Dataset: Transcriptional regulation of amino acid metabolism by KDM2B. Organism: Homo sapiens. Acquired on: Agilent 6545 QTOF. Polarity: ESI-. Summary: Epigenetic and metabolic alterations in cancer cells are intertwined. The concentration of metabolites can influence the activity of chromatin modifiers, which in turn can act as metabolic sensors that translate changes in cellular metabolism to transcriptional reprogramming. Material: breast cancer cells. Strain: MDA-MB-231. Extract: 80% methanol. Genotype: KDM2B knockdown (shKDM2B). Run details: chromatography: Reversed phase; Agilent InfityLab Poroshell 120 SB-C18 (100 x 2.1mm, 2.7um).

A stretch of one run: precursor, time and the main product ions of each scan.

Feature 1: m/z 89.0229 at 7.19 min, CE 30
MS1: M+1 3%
56.8499 3
59.0125 6
71.0123 4
84.3657 3
89.0233 100

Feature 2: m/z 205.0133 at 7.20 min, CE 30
120.9889 2
130.0166 13
131.0121 21
158.0106 38
159.0080 100
161.0242 3
164.9957 4
175.0189 5
205.0131 2

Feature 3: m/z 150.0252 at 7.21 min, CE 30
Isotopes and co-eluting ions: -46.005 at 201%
102.9987 7
104.0197 69
105.0158 100
106.0648 10
122.9514 10
130.0152 11
130.9924 20

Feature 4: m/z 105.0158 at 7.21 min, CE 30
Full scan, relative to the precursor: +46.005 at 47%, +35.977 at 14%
72.0584 100
79.7296 46
88.8173 44
95.2834 47

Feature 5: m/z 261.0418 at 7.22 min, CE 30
129.0199 25
130.0166 100
131.0123 66
217.0358 18
218.0307 27
219.0268 3
243.0307 11
244.0252 9
261.0431 10

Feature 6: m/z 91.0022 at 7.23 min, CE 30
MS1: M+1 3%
55.5222 16
69.5939 100
83.4023 17

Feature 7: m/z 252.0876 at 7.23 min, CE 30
72.9384 3
74.0233 100
104.0336 29
147.0438 7
148.0758 6
164.0709 11
169.0075 5
178.0876 4
199.0090 3
208.0963 3
222.0770 53
239.7651 3
241.2012 3
252.0877 39

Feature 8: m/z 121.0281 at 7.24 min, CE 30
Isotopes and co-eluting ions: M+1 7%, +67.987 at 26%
52.5148 5
54.6539 5
56.5413 5
62.1620 5
71.7657 11
75.0228 6
92.4839 5
107.2222 5
110.4681 5
121.0281 100

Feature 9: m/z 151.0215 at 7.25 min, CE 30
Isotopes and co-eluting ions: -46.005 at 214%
72.9372 6
104.0196 12
105.0157 100
120.0390 6
122.9514 10
130.9924 15
136.0155 37

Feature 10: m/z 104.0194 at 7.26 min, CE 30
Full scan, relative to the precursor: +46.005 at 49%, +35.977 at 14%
56.6435 95
81.4429 94
88.6508 100

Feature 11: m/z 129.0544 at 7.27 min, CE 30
53.2479 100
120.3252 88

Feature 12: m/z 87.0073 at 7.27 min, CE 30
65.2629 34
66.8609 32
69.0568 33
72.9355 59
87.0075 100

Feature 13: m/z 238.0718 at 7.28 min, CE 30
59.0125 13
71.0123 6
89.0232 24
91.0382 100
92.0417 3
120.0440 62
121.0470 4
151.1108 4
152.9959 3
155.0116 2
220.0264 3

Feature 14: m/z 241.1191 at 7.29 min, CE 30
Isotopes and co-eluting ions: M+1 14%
72.9384 2
82.0281 4
112.0396 3
127.0494 3
130.0856 6
137.0004 4
141.1027 4
157.0073 10
169.1347 2
177.0150 2
180.9922 3
197.1294 100
198.1331 6
220.9830 3
241.1196 89

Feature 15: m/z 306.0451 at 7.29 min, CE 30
108.8453 5
130.0152 11
131.0123 18
173.0270 13
174.0243 100
175.0191 100
209.8960 5
218.0310 8
243.0308 6
244.0257 6
262.0386 15
263.0352 9
270.2787 6
287.0395 22
288.0332 66
289.0333 18

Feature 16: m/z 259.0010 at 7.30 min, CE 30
51.0680 8
59.9189 6
72.9372 11
99.0434 9
128.0234 24
129.0197 100
130.0166 79
131.0123 15
145.0086 7
146.9373 11
154.9912 60
174.9974 85
195.0043 17
216.0385 29
217.0329 11
241.0379 7
242.0348 17
259.0034 11

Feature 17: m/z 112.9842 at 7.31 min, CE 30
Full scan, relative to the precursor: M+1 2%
68.9942 100
112.9848 4

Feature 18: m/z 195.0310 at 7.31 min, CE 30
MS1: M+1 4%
61.0087 8
89.0034 31
92.9275 7
107.0486 10
116.9993 9
130.9910 100
151.0386 9
154.9915 11
160.8403 65
174.9995 15
191.0015 11
193.0153 7
195.0301 16

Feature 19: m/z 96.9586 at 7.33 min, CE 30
78.9574 60
79.9556 4
96.9584 100

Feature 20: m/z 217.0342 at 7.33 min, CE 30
72.9916 1
86.0086 5
87.0051 5
102.9145 1
112.9837 3
130.0166 2
131.0123 1
133.0090 1
152.9959 1
153.9807 1
176.9948 2
199.0250 2
200.0194 3
217.0329 100

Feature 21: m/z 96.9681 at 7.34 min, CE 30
78.9574 100
79.9557 8

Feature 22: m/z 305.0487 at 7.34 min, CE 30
72.9355 7
130.0166 7
173.0272 39
174.0240 100
175.0191 44
227.1411 7
244.0257 8
261.0396 13
262.0386 13
277.1239 5
286.0412 11
287.0385 50
288.0336 38

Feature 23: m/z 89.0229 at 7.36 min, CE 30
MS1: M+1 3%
59.0125 3
70.8989 6
71.0123 3
87.0075 4
89.0233 100

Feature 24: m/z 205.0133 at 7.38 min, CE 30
120.9889 2
130.0166 11
131.0122 22
158.0107 36
159.0083 100
164.9957 4
174.0243 2
175.0195 5
205.0131 2

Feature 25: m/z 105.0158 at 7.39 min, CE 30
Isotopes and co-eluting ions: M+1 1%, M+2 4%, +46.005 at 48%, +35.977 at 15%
51.2610 75
57.2192 61
72.0607 100
105.0179 100

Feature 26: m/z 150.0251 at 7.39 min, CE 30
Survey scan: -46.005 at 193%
78.9987 7
104.0197 60
105.0158 100
117.1267 6
122.9514 8
130.0152 12
130.9924 13
136.0156 10

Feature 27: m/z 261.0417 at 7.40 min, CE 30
129.0198 27
130.0166 100
131.0123 63
216.0385 2
217.0357 17
218.0307 24
219.0252 3
243.0302 11
244.0291 9
261.0432 10

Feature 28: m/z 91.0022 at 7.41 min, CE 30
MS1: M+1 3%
54.6006 90
62.3451 69
67.2056 80
72.2142 79
72.5072 100
84.3510 87

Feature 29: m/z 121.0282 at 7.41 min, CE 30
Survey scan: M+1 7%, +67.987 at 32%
68.1508 5
71.6759 9
78.6125 4
91.6069 5
97.4857 5
100.4522 5
102.2062 5
121.0279 100

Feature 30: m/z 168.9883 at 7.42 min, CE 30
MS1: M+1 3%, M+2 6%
77.0444 2
92.9938 3
125.0600 6
128.9948 3
134.8644 6
148.9840 3
168.9887 100

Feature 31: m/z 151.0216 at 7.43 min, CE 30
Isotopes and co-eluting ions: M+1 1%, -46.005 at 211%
72.0886 7
104.0196 13
105.0159 100
122.9501 5
130.9924 13
136.0156 6

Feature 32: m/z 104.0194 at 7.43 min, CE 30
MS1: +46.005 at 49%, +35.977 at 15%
61.0765 85
89.0440 100
94.0957 96

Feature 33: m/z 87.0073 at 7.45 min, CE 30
58.0232 24
58.8867 24
59.3532 25
87.0075 100

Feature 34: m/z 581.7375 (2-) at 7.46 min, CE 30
87.0552 29
96.0073 28
153.0300 20
165.1023 14
180.0652 70
209.0936 100
227.1021 13
277.0845 16
297.1564 27
315.1695 15
328.6194 23
380.1590 69
469.2112 20
477.1772 41
549.9015 79
658.2511 70
659.2457 13
812.2928 13

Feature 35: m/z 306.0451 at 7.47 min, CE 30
69.8861 5
110.1417 5
130.0166 10
131.0124 26
173.0270 12
174.0243 94
175.0194 100
219.0268 5
244.0293 14
245.0230 5
262.0386 16
263.0352 10
287.0395 21
288.0337 60
289.0333 21

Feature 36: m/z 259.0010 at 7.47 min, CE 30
59.0120 6
89.0042 6
128.0234 11
129.0198 100
130.0154 80
131.0123 10
154.9914 58
174.9973 95
195.0043 21
215.0421 10
216.0385 23
217.0359 19
242.0348 11

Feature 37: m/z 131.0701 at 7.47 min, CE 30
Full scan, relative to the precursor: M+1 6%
75.0500 28
85.0646 100
112.0655 29
113.8855 33
131.0706 93

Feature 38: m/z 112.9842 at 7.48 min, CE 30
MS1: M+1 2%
68.9943 100
71.4244 2
112.9848 5

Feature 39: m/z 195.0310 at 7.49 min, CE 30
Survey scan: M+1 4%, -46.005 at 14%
61.0087 9
88.0075 6
89.0042 20
107.0486 6
107.9163 5
116.9993 10
130.9908 100
148.9840 9
151.0386 20
154.9915 11
160.8401 62
162.0583 5
165.8919 7
174.9973 9
193.0153 13
195.0301 12

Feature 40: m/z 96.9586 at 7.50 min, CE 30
71.2587 1
78.9574 60
79.9556 4
96.9584 100

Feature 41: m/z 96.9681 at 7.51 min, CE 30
71.1123 4
78.9574 100
79.9557 7

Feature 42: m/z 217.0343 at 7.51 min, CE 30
72.9916 1
86.0085 5
87.0051 6
112.9837 2
130.0152 2
131.0123 1
149.1912 1
159.0654 2
167.0797 1
172.0275 2
176.9948 1
197.0032 2
199.0942 2
200.0194 4
217.0329 100

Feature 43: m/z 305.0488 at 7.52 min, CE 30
69.9008 35
121.9860 6
130.0152 7
131.0123 7
154.0333 6
168.9991 6
173.0269 35
174.0242 100
175.0193 39
220.9830 11
243.0308 9
244.0293 12
261.0396 11
262.0386 14
275.2995 6
286.0412 6
287.0385 52
288.0339 43

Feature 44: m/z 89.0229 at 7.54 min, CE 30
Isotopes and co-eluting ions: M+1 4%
57.8989 3
59.0125 4
84.7277 3
86.7954 3
89.0233 100

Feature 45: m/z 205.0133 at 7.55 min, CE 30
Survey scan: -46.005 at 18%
130.0166 10
131.0122 23
158.0108 41
159.0081 100
161.0242 2
164.9957 4
174.0243 3
175.0193 4
205.0103 3

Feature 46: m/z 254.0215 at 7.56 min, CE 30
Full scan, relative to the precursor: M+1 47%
72.9331 2
106.0399 2
121.0636 13
151.0175 2
169.0075 2
170.9857 5
185.0262 2
190.9940 2
214.9942 2
254.0198 100

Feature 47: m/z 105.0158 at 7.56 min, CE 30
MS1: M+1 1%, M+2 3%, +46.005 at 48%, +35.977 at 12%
57.9156 86
72.0613 100
73.0336 87
105.0179 98

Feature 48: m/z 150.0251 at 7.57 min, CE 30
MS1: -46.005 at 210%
77.0399 6
104.0196 67
105.0157 100
130.0152 7
130.9924 17

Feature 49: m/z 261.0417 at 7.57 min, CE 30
129.0199 23
130.0166 100
131.0122 63
216.0385 2
217.0327 17
218.0308 26
219.0269 4
243.0302 9
244.0289 8
261.0431 11

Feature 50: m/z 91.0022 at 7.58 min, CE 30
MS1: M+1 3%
72.5072 100

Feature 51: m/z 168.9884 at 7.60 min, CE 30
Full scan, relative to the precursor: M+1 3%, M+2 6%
85.9487 3
109.0286 3
125.0587 3
168.9887 100

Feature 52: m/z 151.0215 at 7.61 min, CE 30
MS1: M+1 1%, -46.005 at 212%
58.9931 5
72.0898 6
104.0196 12
105.0158 100
122.9514 5
130.9924 14
136.9305 5
137.1009 5

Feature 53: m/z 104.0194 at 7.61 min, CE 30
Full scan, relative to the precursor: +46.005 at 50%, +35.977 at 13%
52.7669 97
53.3535 100

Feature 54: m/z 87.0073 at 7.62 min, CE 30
57.0930 42
66.9487 45
69.4520 40
72.6633 73
83.2890 40
87.0075 100

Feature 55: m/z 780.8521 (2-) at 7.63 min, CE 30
180.0650 15
198.0883 24
209.0936 18
277.0845 8
380.1592 41
468.2582 7
477.1765 30
478.1779 8
485.2884 41
658.2504 100
659.2457 18
713.3907 18
732.3016 8
849.4214 9
850.4085 7
867.4283 57
868.4502 25
885.4329 25

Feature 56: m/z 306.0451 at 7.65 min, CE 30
58.9716 6
130.0152 16
131.0123 24
143.0445 8
167.0593 8
173.0270 19
174.0244 100
175.0194 96
218.0280 7
220.9861 7
243.0308 9
244.0257 10
262.0386 19
263.0352 14
287.0395 19
288.0331 71
289.0333 28

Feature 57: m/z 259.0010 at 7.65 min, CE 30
128.0234 23
129.0198 100
130.0166 77
131.0123 7
146.9373 9
149.8415 6
154.9916 59
174.9971 93
181.1193 6
195.0043 28
198.9824 7
201.0754 7
215.0421 9
216.0390 29
217.0329 16
242.0348 18
242.2314 6

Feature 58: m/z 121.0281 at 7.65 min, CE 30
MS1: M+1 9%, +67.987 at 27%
50.9895 4
102.0535 5
107.9323 4
121.0281 100

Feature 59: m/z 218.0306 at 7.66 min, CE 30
68.9942 1
72.9916 1
75.0074 1
86.0085 3
87.0051 6
112.9848 2
131.0123 1
155.0116 1
170.9878 1
173.0248 2
189.0191 1
198.9824 1
200.0194 2
201.0159 1
202.9792 1
218.0310 100

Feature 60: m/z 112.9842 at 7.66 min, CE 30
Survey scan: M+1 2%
68.9942 100
70.0387 5
112.9837 4

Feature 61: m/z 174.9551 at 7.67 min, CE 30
101.0036 3
118.9650 10
146.9593 100
154.9917 5
160.9758 4
174.9556 10

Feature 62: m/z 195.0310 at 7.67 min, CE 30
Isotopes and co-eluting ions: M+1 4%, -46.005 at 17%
61.0087 9
89.0041 26
107.0486 11
116.9981 11
130.9908 100
148.9823 8
151.0386 15
154.9915 15
160.8398 40
165.0540 6
165.8919 6
174.9995 15
191.0015 6
193.0153 8
195.0301 10

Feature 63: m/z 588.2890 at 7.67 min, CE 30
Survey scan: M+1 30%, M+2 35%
110.0595 6
127.0494 11
154.0496 8
179.1177 5
198.0406 4
222.1244 19
223.1076 6
225.1605 5
227.1021 5
240.1357 41
241.1160 4
309.2315 6
335.2101 37
353.2210 21
371.2290 100
372.2289 9
526.2537 6
570.2762 5

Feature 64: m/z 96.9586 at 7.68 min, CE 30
78.9574 64
79.9556 5
96.9584 100

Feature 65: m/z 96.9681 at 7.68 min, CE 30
78.9574 100
79.9557 7

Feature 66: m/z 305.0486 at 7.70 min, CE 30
130.0152 18
131.0123 15
154.9915 6
173.0275 33
174.0243 100
175.0194 47
181.0084 9
219.1222 6
220.9830 16
243.0308 9
244.0293 12
261.0436 17
262.0386 12
287.0397 47
288.0338 45

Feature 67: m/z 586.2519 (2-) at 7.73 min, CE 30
87.0544 20
96.0073 22
104.0337 20
129.0657 100
181.0985 23
224.1385 16
295.1791 12
335.0172 12
337.1914 27
339.1674 57
369.1758 26
469.2401 17
488.2012 14
545.2698 15
655.2343 20
685.2500 51
686.2496 18
1157.4456 14

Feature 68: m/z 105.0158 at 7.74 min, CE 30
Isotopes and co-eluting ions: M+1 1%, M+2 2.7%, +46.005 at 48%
53.5837 86
54.9969 77
60.5052 88
72.0631 100
83.6217 97
95.2481 80
102.9650 75

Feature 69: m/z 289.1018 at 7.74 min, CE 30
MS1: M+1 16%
59.0125 84
128.9962 56
130.0167 100
131.0166 58
135.0042 59
143.0348 65
164.9957 93
171.0918 59
185.0048 61

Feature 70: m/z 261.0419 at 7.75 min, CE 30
129.0198 26
130.0166 100
131.0123 62
217.0329 17
218.0309 26
219.0268 4
243.0311 10
244.0295 7
261.0434 10

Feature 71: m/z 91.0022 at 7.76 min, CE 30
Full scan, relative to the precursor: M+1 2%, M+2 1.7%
66.8895 100
67.4587 75
72.5072 95

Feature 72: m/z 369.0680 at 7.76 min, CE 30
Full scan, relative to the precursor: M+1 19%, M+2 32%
51.0590 54
54.6041 69
55.1233 52
72.9378 100
73.6239 55
74.3810 54
117.8162 73
318.4805 61

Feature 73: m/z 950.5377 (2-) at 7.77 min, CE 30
662.3713 11
793.4775 9
825.4720 25
825.9861 21
826.4850 13
840.4739 26
840.9841 27
841.4907 15
846.4932 81
846.9848 84
847.4970 41
852.4836 11
853.0034 17
853.4998 11
861.5006 94
862.0035 100
862.5074 50
884.0280 10

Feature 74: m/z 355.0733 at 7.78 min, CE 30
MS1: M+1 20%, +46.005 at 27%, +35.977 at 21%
157.0766 100
158.0800 6
311.0857 9
